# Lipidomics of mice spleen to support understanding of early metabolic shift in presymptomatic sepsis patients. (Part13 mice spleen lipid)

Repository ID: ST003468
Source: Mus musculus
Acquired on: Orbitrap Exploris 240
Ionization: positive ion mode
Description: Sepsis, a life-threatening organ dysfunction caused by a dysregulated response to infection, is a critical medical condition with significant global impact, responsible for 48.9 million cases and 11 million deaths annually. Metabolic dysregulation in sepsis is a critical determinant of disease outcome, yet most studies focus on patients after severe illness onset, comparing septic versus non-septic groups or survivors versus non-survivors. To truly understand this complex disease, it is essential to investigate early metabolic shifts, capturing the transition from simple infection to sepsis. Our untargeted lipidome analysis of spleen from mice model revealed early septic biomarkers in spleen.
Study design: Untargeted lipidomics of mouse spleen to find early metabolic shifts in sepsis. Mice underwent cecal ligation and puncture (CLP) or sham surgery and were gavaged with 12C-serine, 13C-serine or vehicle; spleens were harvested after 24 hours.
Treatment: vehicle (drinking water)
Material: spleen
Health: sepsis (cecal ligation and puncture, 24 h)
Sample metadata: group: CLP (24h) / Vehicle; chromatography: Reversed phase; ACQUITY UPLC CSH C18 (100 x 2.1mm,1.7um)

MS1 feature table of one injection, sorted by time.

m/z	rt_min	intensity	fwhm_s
810.679	9.72	8.9e5	7
962.539	9.72	2.7e5	12
994.558	9.72	2.7e5	12
1133.201	9.72	2.2e5	12
927.269	9.73	5.4e5	11
1160.234	9.73	4.6e5	7
779.576	9.73	3.3e5	9
1370.094	9.73	3.1e5	7
790.610	9.73	2.5e5	10
810.757	9.73	2.4e5	10
822.090	9.73	1.8e5	7
703.216	9.73	1.8e5	37
1105.169	9.74	1.0e6	9
830.503	9.74	3.5e5	10
883.689	9.74	3.2e5	9
884.524	9.74	2.2e5	8
898.490	9.74	2.2e5	12
866.645	9.74	1.9e5	8
814.535	9.75	1.2e6	10
720.549	9.75	8.7e5	9
1104.171	9.75	8.6e5	10
900.571	9.75	4.1e5	9
833.086	9.75	2.5e5	7
829.575	9.75	2.3e5	8
570.457	9.75	2.2e5	36
890.539	9.75	2.2e5	5
770.606	9.76	1.8e6	10
894.555	9.76	7.4e5	11
647.457	9.76	6.6e5	8
1162.232	9.76	3.9e5	10
825.558	9.76	3.5e5	8
917.557	9.76	3.2e5	8
202.653	9.76	2.6e5	9
236.168	9.76	2.2e5	17
924.270	9.77	1.4e6	11
778.576	9.77	7.2e5	11
868.653	9.77	3.8e5	9
836.515	9.77	2.5e5	13
368.425	9.77	2.3e5	77
1132.200	9.77	2.2e5	9
969.570	9.77	2.1e5	10
876.504	9.77	1.8e5	9
424.778	9.78	4.8e5	10
966.561	9.78	3.0e5	10
482.493	9.78	3.0e5	8
1134.201	9.78	2.6e5	11
412.778	9.78	2.3e5	7
1028.172	9.78	2.1e5	9
787.699	9.78	1.9e5	9
880.159	9.80	3.2e5	9
686.550	9.80	3.1e5	10
892.543	9.80	2.6e5	11
877.159	9.81	5.0e5	10
901.186	9.81	2.1e5	7
629.196	9.81	1.9e5	5
824.556	9.82	7.2e5	10
920.201	9.82	6.4e5	7
878.160	9.82	4.5e5	10
893.282	9.82	3.8e5	9
876.572	9.82	1.9e5	4
871.558	9.82	1.8e5	3
863.252	9.82	1.8e5	8
890.282	9.83	1.0e6	9
858.598	9.83	5.7e5	7
693.526	9.83	3.2e5	9
900.135	9.84	6.3e5	7
899.140	9.84	5.8e5	9
950.249	9.85	2.0e6	9
915.116	9.85	1.5e6	8
901.137	9.85	6.7e5	7
879.157	9.85	4.1e5	14
820.622	9.85	3.3e5	13
870.551	9.85	2.2e5	12
892.283	9.86	6.8e5	9
818.567	9.86	4.9e5	9
809.654	9.86	4.4e5	11
928.214	9.86	2.2e5	9
692.523	9.87	7.1e5	12
796.575	9.88	2.1e5	22
1072.233	9.89	3.4e5	9
1047.202	9.90	5.5e5	11
850.250	9.90	3.8e5	20
1100.266	9.90	3.2e5	11
815.214	9.92	5.1e5	9
1101.265	9.94	3.2e5	10
797.625	9.96	3.7e5	15
782.609	9.98	2.3e5	13
796.621	10.01	7.1e5	19
733.622	10.05	3.1e5	12
750.544	10.06	1.1e6	13
1058.312	10.06	3.2e5	10
760.238	10.07	5.0e5	12
1002.247	10.07	3.9e5	10
768.554	10.08	4.5e5	11
1031.278	10.08	3.0e5	12
1056.625	10.08	2.0e5	17
1061.308	10.08	2.0e5	9
769.557	10.12	2.4e5	11
726.543	10.13	6.0e5	11
1030.280	10.13	4.0e5	12
